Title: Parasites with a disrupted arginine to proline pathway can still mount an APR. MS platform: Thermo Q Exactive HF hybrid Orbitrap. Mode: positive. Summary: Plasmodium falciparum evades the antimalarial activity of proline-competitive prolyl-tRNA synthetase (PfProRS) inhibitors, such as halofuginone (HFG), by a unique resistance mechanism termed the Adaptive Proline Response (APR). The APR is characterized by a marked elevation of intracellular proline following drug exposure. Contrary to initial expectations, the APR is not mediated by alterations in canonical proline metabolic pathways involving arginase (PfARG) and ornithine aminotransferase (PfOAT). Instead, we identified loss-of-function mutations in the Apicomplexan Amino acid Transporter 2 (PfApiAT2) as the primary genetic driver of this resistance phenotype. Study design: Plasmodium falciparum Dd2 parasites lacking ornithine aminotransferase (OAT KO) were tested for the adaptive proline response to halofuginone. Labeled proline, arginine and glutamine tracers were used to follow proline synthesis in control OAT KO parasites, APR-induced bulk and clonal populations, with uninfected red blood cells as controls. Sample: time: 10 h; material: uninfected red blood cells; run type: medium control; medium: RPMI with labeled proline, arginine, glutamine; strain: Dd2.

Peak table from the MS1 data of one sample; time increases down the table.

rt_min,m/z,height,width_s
1.92,668.594,6.3e5,4
1.92,626.586,4.0e5,3
1.92,156.138,5.6e5,4
1.92,618.581,5.1e5,3
1.93,119.086,7.9e5,3
1.93,432.191,7.7e5,3
1.93,74.096,1.2e6,6
1.93,417.336,9.3e5,3
1.93,435.346,4.4e5,2
1.94,566.550,9.3e5,2
1.94,641.260,6.6e5,2
1.94,564.534,5.2e5,2
1.94,182.154,4.5e5,3
1.94,548.540,3.9e5,2
1.95,120.089,4.1e5,1
1.95,135.080,3.3e6,1
1.95,520.508,2.7e6,2
1.95,560.500,5.6e5,2
1.95,536.504,5.2e5,3
1.95,133.064,4.7e5,2
1.95,476.191,4.5e5,2
1.95,611.249,4.2e5,3
1.96,100.076,2.3e6,7
1.96,493.218,7.1e5,2
1.96,102.128,2.4e6,4
1.96,433.330,5.4e5,2
1.96,146.060,4.3e5,3
1.97,91.054,1.5e6,2
1.97,239.127,5.1e5,7
1.97,163.075,7.0e5,4
1.97,117.070,4.5e5,3
1.98,397.200,2.8e6,4
1.98,196.170,2.7e6,9
1.98,107.085,2.5e6,3
1.98,103.801,2.0e6,4
1.98,108.058,1.2e6,4
1.98,637.623,6.7e5,3
1.98,147.065,5.5e5,4
1.98,104.052,5.2e5,4
1.98,458.253,4.4e5,2
1.98,198.185,3.4e6,9
1.99,158.027,1.4e6,5
1.99,295.117,2.9e6,6
1.99,103.802,1.7e6,5
1.99,133.065,1.3e6,7
1.99,108.059,9.9e5,5
1.99,118.065,7.8e5,18
1.99,453.167,4.8e5,3
1.99,104.053,4.5e5,5
2.00,125.090,1.5e6,7
2.00,282.141,2.0e6,4
2.00,415.194,1.7e6,4
2.00,488.300,1.7e6,4
2.00,244.190,1.3e6,3
2.00,115.066,4.9e5,5
2.00,209.154,4.6e5,5
2.00,404.219,4.3e5,3
2.01,102.128,3.4e6,3
2.01,196.170,2.9e6,2
2.01,226.180,2.6e6,3
2.01,432.223,8.0e5,6
2.01,105.070,6.0e5,6
2.01,420.346,5.2e5,3
2.01,208.169,4.8e5,4
2.01,343.164,4.4e5,3
2.01,611.249,4.3e5,3
2.02,247.226,5.9e5,4
2.03,192.138,2.6e6,1
2.03,123.081,1.0e6,4
2.03,271.107,2.1e6,3
2.03,478.197,5.6e5,3
2.03,417.190,4.9e5,2
2.04,196.170,2.8e6,2
2.04,369.078,5.3e5,2
2.04,284.294,1.2e6,2
2.04,338.092,6.4e5,3
2.04,354.336,2.1e6,3
2.04,74.096,2.0e6,12
2.04,287.139,9.2e5,3
2.04,390.313,8.5e5,3
2.04,283.050,5.7e5,3
2.04,223.976,5.2e5,3
2.04,409.330,4.0e5,4
2.04,266.000,4.0e5,3
2.05,350.326,9.0e5,3
2.05,237.992,7.4e5,4
2.05,280.263,5.2e5,4
2.05,451.172,9.1e5,2
2.05,224.092,5.7e5,5
2.06,100.076,2.9e6,7
2.06,474.248,2.4e6,2
2.06,333.299,4.8e5,3
2.07,352.320,3.7e6,3
2.07,319.284,1.2e6,3
2.07,717.613,1.1e6,3
2.07,294.227,9.6e5,2
2.07,171.138,9.5e5,2
2.07,467.167,7.1e5,2
2.07,228.232,6.9e5,3
2.07,249.206,6.1e5,3
